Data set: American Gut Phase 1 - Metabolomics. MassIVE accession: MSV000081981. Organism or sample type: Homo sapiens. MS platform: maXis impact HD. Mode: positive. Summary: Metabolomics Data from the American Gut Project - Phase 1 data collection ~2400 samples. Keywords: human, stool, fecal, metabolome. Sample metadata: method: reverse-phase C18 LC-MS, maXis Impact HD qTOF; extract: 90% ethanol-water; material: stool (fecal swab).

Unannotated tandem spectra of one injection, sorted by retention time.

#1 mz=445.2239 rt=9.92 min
         m/z (Th) RelativeIntensity
         443.3358               815
         443.2998               999
         442.4063                85
         399.2440               260
         360.0219                99
         341.1953               218
         265.1799                80
         182.1595               123
         125.9760                85

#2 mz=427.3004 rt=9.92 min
         m/z (Th) RelativeIntensity
         427.3046               999
         425.4497               414
         424.4588               117
         370.9160                73
         278.0553                61
         205.1549               117
         165.0938                61

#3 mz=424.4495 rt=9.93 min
         m/z (Th) RelativeIntensity
         424.4552               999
         422.2759                76
         421.2004                80
         407.3866               101
         381.3027                94
         379.2997                73
         376.1959                55
         363.1513                62
         264.1591                73
         243.0997                55
         238.1323                80
         145.0999                59

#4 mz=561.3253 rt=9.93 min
         m/z (Th) RelativeIntensity
         561.3240               999
         559.5192               322
         559.3812               762
         559.3297                90
         558.5156                52
         558.4348                38
         531.2115                38
         520.3484                36
         517.3248                40
         516.3163                67
         515.3113               123
         508.3347                38
         477.1537                34
         458.2180                54
         456.1043                40
         391.2504                45
         389.9612                51
         354.2251                36
         348.2885                36
         330.8112                74
         327.3336                83
         322.9724                36
         310.3091                51
         309.3241                36
         285.8158                40
         282.2768               125
         280.9361                34
         271.1154                43
         247.8310                69
         247.1724                45
         171.1361                34
         132.8471                51
         131.0312                34
         124.0846                89
          98.9834                47
          84.0441                63

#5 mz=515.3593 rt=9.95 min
         m/z (Th) RelativeIntensity
         515.3554               999
         513.5157                32
         513.3255                63
         512.4898                61
         512.3075                45
         505.3465                31
         492.7209                26
         492.5198                44
         469.3575                34
         442.3901                27
         435.3938                42
         435.3671                29
         426.7870                31
         417.2224                29
         397.2606                27
         343.2128                42
         318.3170                47
         265.0950                37
         255.2028                40
         167.1444                45
         158.1302                37
         116.9928                53
          89.0565                37
          84.0436                40

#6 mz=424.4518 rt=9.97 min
         m/z (Th) RelativeIntensity
         424.4545               999
         422.2628                14
         406.3280                13
         394.6746                13
         393.1795                19
         387.2128                15
         379.3179                19
         377.3286                21
         361.8325                14
         348.1039                30
         328.0332                17
         284.2957                14
         256.2643                12
         228.2414                23
         201.2002                19
         200.1977                41
         190.8881                17
         177.1097                14
         173.1690                35
         140.0328                14
         135.1176                19
         123.1190                26
          90.9767                19

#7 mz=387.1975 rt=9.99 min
         m/z (Th) RelativeIntensity
         387.1979               999
         385.2584               296
         385.1909                29
         342.1872                27
         341.1945                71
         341.1243                35
         339.3410                21
         333.2858                48
         325.2781                35
         305.9707                22
         295.1881                24
         285.1692                22
         283.1534                23
         177.1087                28
         177.0378                24
         135.1205                30
          87.0416                28

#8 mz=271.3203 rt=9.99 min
         m/z (Th) RelativeIntensity
         271.3170               999
         230.2532                84
         177.0765               163
         138.0999                88
          85.1002               510

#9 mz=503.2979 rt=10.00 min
         m/z (Th) RelativeIntensity
         501.3595               535
         501.3057               709
         462.9125               325
         461.3758               186
         458.2733               476
         457.2745               999
         457.2208               337
         441.2004               221
         437.1957               337
         416.2456               302
         412.2782               279
         353.2245               476
         335.2221               256
         311.2912               256
         293.1375               221
         209.0341               279
         207.0807               198
         177.0890               244
         168.0684               290
         107.0866               349

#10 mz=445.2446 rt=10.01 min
         m/z (Th) RelativeIntensity
         445.2403               999
         443.3288               247
         443.2888               128
         442.9865                28
         442.3273                46
         441.3418                20
         427.2249                25
         400.2397                30
         399.2333                49
         383.7553                43
         376.9614                25
         371.2360                20
         341.1922                32
         327.1976                37
         299.1281                37
         265.1394                28
         165.0867                28
          90.9744                29
          81.0741                46

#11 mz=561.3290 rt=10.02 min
         m/z (Th) RelativeIntensity
         561.3215               999
         559.5150               289
         559.3881               750
         559.3174               116
         558.3849                48
         556.5413                40
         546.7150                43
         543.0235                29
         520.9722                36
         515.3224               111
         502.9630                33
         495.9857                42
         495.3238                31
         486.5089                33
         475.2678                36
         471.3361                31
         445.2356                38
         443.0074                36
         423.8920                29
         393.2144                29
         383.2417                38
         327.3458                48
         310.3196                97
         310.2755                28
         304.9199                38
         299.1422                55
         290.0604                66
         282.2818               118
         257.2077                47
         246.8242                31
         202.9747                45
         161.0430                29
         158.9647                54
         124.0870               116
         124.0385                50
         117.0869                35

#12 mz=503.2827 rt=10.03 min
         m/z (Th) RelativeIntensity
         503.2810               999
         501.4768                38
         501.3788                65
         501.2917                58
         500.4804                31
         500.3253                31
         499.3579                51
         475.4061                84
         459.2601                50
         457.2808               113
         455.4479                29
         414.2716                45
         412.2620                33
         376.3190                31
         286.8134                36
         219.1806                39
         213.0854                34
         176.0382                39
          97.0667                33

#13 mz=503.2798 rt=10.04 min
         m/z (Th) RelativeIntensity
         503.2844               999
         501.4945                42
         501.3403               309
         475.2698                40
         459.2889                33
         458.2842                50
         457.2787                88
         443.4608                46
         437.1864                46
         407.3012                54
         368.2157                38
         360.2244                40
         309.1414                75
         211.1033                65
         160.9829                90
         119.0825                65

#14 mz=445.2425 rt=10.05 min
         m/z (Th) RelativeIntensity
         445.2434               999
         443.3387               191
         443.2999               194
         442.3363                54
         403.1814                23
         400.2379                38
         399.2319               107
         399.1571                29
         389.2635                23
         384.3334                32
         341.1913                29
         317.1197                33
         316.1670                28
         311.1940                48
         212.2534                33
         179.0240                27
         107.9642                34

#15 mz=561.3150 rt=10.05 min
         m/z (Th) RelativeIntensity
         559.5721                73
         559.5153               225
         559.3802               999
         558.3943                36
         519.9853                32
         519.2790                31
         516.3229                34
         515.3221                39
         513.3832                37
         507.8439                39
         501.9673                40
         474.2850                55
         469.3090                37
         411.2668                58
         399.2290                29
         392.2037                32
         335.2199                29
         327.3437                60
         310.3164                34
         285.1350                37
         284.3029                50
         283.1766                36
         282.2820               185
         282.0397                74
         263.1239                71
         243.0170                28
         226.1141                34
         219.2193                58
         211.1844                29
         188.1497                39
         168.0701                55
         153.0915                32
         145.0914                29
         130.0618                31
          81.0310                53

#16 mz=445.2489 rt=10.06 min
         m/z (Th) RelativeIntensity
         443.3267               999
         443.2916               647
         442.2849                89
         429.0714               145
         426.3280               117
         420.9820               162
         407.2015               123
         400.2190               151
         399.2343               106
         362.9713               100
         342.1954                95
         311.1261               106
         240.9747               123
         230.9324               117
         218.9160                89
         203.1811               128
         182.9088               145
         148.9391               212
         140.0493               179

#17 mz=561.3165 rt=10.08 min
         m/z (Th) RelativeIntensity
         559.5208               225
         559.3875               999
         559.2789                34
         558.7218                25
         554.0090                24
         516.3298                28
         515.3181               160
         489.3455                25
         488.3160                28
         479.3342                54
         473.2660                23
         457.2830                57
         424.8105                35
         385.2211                24
         372.3663                25
         338.3407                32
         310.3113               144
         291.2323                31
         281.2957                30
         242.2840                37
         126.0633                42
         124.0871               134

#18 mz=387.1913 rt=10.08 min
         m/z (Th) RelativeIntensity
         387.1961               999
         385.3061                79
         385.2603               267
         341.1940                96
         295.1857                35
         283.1511                46
         281.1683                35
         267.1571                60
         259.1523                40
         223.0608                52
         211.0793                54
         143.0804                46
         133.0872                42

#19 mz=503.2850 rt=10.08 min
         m/z (Th) RelativeIntensity
         503.2815               999
         501.3441               249
         501.2973                63
         501.0815                35
         500.4549                37
         500.3745                57
         458.2864                49
         457.2791                40
         437.1913                54
         427.1349                52
         421.2437                35
         419.2362                31
         416.0016                56
         399.2274                42
         366.9721                38
         334.9973                63
         299.1570                63
         274.1114                37
         219.2073                37
         168.0782                38

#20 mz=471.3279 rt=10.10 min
         m/z (Th) RelativeIntensity
         471.3282               999
         469.3195                56
         469.2103                30
         468.5429                43
         468.3483                30
         468.2574                29
         430.9201                34
         406.3266                45
         310.3092                30
         303.0843                41
         300.3599                34
         298.0810                36
         247.1343                30
         233.0729                41
         230.1642                48
         184.8896                45
          98.9860                56

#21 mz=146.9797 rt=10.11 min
         m/z (Th) RelativeIntensity
         146.9790               199
         133.9591               123
         126.0155                24
         123.9638               999

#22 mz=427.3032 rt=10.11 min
         m/z (Th) RelativeIntensity
         427.3031               999
         425.2856                72
         425.1704               104
         423.5050                39
         323.0935                46
         321.2236                44
         259.0909                50
         258.8915                54
         255.2337                63
         203.0597                48
         191.9028                59
         172.1401                46
         163.0734                41
         122.9824                57
          90.9768                63
          90.9579                35

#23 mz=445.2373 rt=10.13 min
         m/z (Th) RelativeIntensity
         445.2414               999
         443.3340               254
         443.2432                26
         427.3393                32
         399.2328               289
         371.2307                82
         359.0356                42
         341.1849                34
         299.1495                31
         287.0008                39
         222.9838                31
         213.0953                45
         190.9005                35
         119.0879                39
         117.0904                43

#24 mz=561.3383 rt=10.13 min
         m/z (Th) RelativeIntensity
         559.5173               407
         559.3832               999
         559.1381                32
         558.4991                29
         516.3272                73
         515.3210                96
         513.3824                34
         498.2448                49
         495.2879                27
         480.3171                30
         479.3158                35
         478.5322                56
         463.0951                29
         457.2752                51
         445.3311                27
         443.3315                41
         429.2765                52
         415.2168                39
         310.3093               270
         309.3300                44
         244.1713                79
         229.9467                44
         226.9560                52
         224.0280                29
         197.1279                52
         184.1806                46
         183.0661                51
         124.0856                39

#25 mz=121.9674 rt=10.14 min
         m/z (Th) RelativeIntensity
         122.0947               130
         122.0583                87
         121.9661               999
         121.0253                78
         120.9611                54

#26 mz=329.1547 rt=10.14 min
         m/z (Th) RelativeIntensity
         329.1559               999
         327.3786                53
         284.1581               185
         283.1546               104
         261.1429                81
         185.0495                48
         171.0035                53
         138.9722                48

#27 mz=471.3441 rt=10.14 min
         m/z (Th) RelativeIntensity
         469.3946               658
         468.5609               568
         468.4256               999
         439.2402               477
         409.0742               658
         406.9178               477
         369.0027               432
         338.1785               409
         213.1643               568
         180.0682               432
         158.1062               613
         101.0400               500
          97.0622               500

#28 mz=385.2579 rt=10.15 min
         m/z (Th) RelativeIntensity
         385.2604               999
         383.6810               130
         383.4470               191
         383.2755               422
         383.2375               105
         383.2067               110
         383.0521               110
         351.2463               246
         342.1935               141
         341.1836               171
         339.3312               100
         338.3318                95
         293.8835               120
         168.0754               105

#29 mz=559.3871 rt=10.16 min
         m/z (Th) RelativeIntensity
         559.3839               999
         557.5121                50
         557.3799                92
         557.3450                35
         556.4067                77
         556.3647                42
         555.3041                45
         543.3228                29
         526.7862                31
         525.3671                39
         519.2718                42
         516.3431                79
         516.3007                34
         515.3314                82
         514.3726                27
         513.3400                40
         503.3577                45
         490.4014                35
         470.3229                39
         458.2767                31
         457.2797                42
         441.3089                48
         333.1521                27
         247.1631                29
         242.2894                27
         222.1967                26
         184.8844                29
         124.0896                32
         121.0615                34
         107.9676                32
          90.9761                42
          89.0581                64
          88.0465                43

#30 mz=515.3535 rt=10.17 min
         m/z (Th) RelativeIntensity
         515.3495               999
         512.4832                55
         509.8371                45
         499.8034                58
         497.2944                66
         489.4700                53
         479.3292                42
         477.8212                95
         469.8648                66
         452.9887                45
         424.4057                71
         411.2723                45
         402.9703               100
         318.7935                47
         281.1353                50
         280.9834                71
         276.9387                63
         275.8081                97
         180.0421                63
         162.1021                47
         160.1418                95
         140.1487                66
          84.0434               113

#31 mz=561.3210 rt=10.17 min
         m/z (Th) RelativeIntensity
         561.3256               999
         559.5211               294
         559.3834               907
         559.3211                67
         559.1994                51
         559.0728                59
         541.3667                39
         519.2820                45
         516.3279                78
         515.3147                98
         515.2338                35
         512.8851                35
         495.2986                45
         492.2533                69
         479.3170                76
         473.2681                74
         463.3495                57
         457.2845                35
         409.7643                39
         393.9814                41
         371.2430                45
         365.2518                72
         357.1636                47
         349.2658                41
         310.3094                39
         299.3620                37
         295.0242                41
         292.2989                39
         282.2788               180
         278.1829                35
         222.9810                33
          90.9750                41
          87.0434                33

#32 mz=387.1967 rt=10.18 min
         m/z (Th) RelativeIntensity
         387.1998               999
         385.2622               149
         385.0569                15
         344.2917                18
         343.2074                20
         342.1971                22
         341.1933                85
         339.3495                26
         304.0451                17
         284.8236                16
         162.9957                25
         118.0958                23
          87.0394                22

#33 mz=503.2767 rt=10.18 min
         m/z (Th) RelativeIntensity
         503.2830               999
         501.4915                47
         501.3792               103
         485.3479                25
         458.2784                31
         457.2667                78
         437.2002                25
         423.1477                38
         399.2340                43
         395.3296                32
         377.3661                48
         336.7997                23
         311.1766                28
         279.1978                25
         251.1546                41
         243.1210                35

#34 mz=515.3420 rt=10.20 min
         m/z (Th) RelativeIntensity
         513.5113               377
         513.3688               999
         512.4588               466
         512.3932               377
         501.9570               844
         489.8056               466
         475.2954               555
         469.3410               400
         446.8498               622
         435.3597               444
         427.2589               599
         415.1938               488
         398.2182               466
         397.7981               444
         349.2006               622
         319.7364               599
         308.8410               555
         283.2400               577
         261.2543               466
         140.9741               577
          98.9860               400

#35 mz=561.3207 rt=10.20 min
         m/z (Th) RelativeIntensity
         561.3250               999
         559.8159                30
         559.6415                46
         559.5259               319
         559.3819               780
         558.9216                30
         558.3438                44
         557.9963                36
         547.2507                26
         539.7841                30
         531.5049                30
         516.3373                65
         515.3215                73
         497.9667                44
         469.2973                26
         457.2762                62
         348.8474                29
         330.8504                22
         310.3069                68
         299.3125                23
         282.2768                48
         269.0610                26
         205.1344                35
         190.9001                22
         186.0805                47
         175.1287                33
         175.0319                35
         147.1139                30
         124.0884                23
         118.9670                25

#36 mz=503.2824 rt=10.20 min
         m/z (Th) RelativeIntensity
         503.2827               999
         501.0620                34
         472.8798                32
         468.9405                29
         458.2858                45
         457.2785               102
         457.1108                50
         413.8263                58
         411.2914                42
         399.2393                36
         336.9853                34
         296.1833                31
         123.1119                39
         107.0780                28

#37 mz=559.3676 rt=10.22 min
         m/z (Th) RelativeIntensity
         557.5846               292
         557.5068               909
         557.3903               415
         556.4241               494
         556.3689               539
         556.2858               696
         542.4116               213
         533.2621               225
         516.3127               213
         515.3264               999
         511.3815               258
         507.9539               281
         481.3675               303
         478.9771               213
         457.2745               359
         391.1575               314
         390.9785               269
         390.9005               393
         304.0300               225
         299.1468               225
         254.2125               258
         203.1272               213
         183.0610               292
          98.9840               325

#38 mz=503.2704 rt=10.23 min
         m/z (Th) RelativeIntensity
         501.3670               473
         501.3358               358
         501.2676               242
         500.9532               231
         465.0283               179
         457.2751               999
         456.9837               200
         434.9466               389
         418.9555               252
         415.2294               337
         399.2350               200
         354.2296               231
         336.2280               305
         311.2714               189
         283.2507               273
         255.2330               210
         236.0616               242
         181.0030               242
         180.1162               410
         132.9890               347
         132.1020               295

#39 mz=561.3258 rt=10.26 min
         m/z (Th) RelativeIntensity
         561.3228               778
         559.5137               150
         559.3809               999
         552.0302                27
         531.3392                26
         525.1241                24
         516.3165                38
         515.3258                93
         513.3026                36
         491.1275                23
         458.2440                29
         437.1820                22
         393.2243                41
         379.3046                32
         369.2188                42
         355.2883                29
         310.3065                31
         306.2740                26
         305.2365                36
         296.3272                22
         282.2804                86
         233.1603                42
         204.2048                22
         175.1196                33
         153.0566                37
         146.0882                29
         124.0888                29
         117.1576                33

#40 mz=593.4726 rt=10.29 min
         m/z (Th) RelativeIntensity
         593.4751               999
         591.5353                46
         591.3881               113
         591.0008                40
         590.4409                77
         590.3658                68
         589.3716                33
         567.8635                42
         519.4885                37
         500.8917                31
         435.3132                68
         422.2134                47
         406.3379                47
         399.2372                37
         386.9762                38
         353.2433                35
         327.3347                64
         326.3573                58
         311.3132                86
         310.3053               135
         291.2191                37
         268.2011                31
         223.0547                42
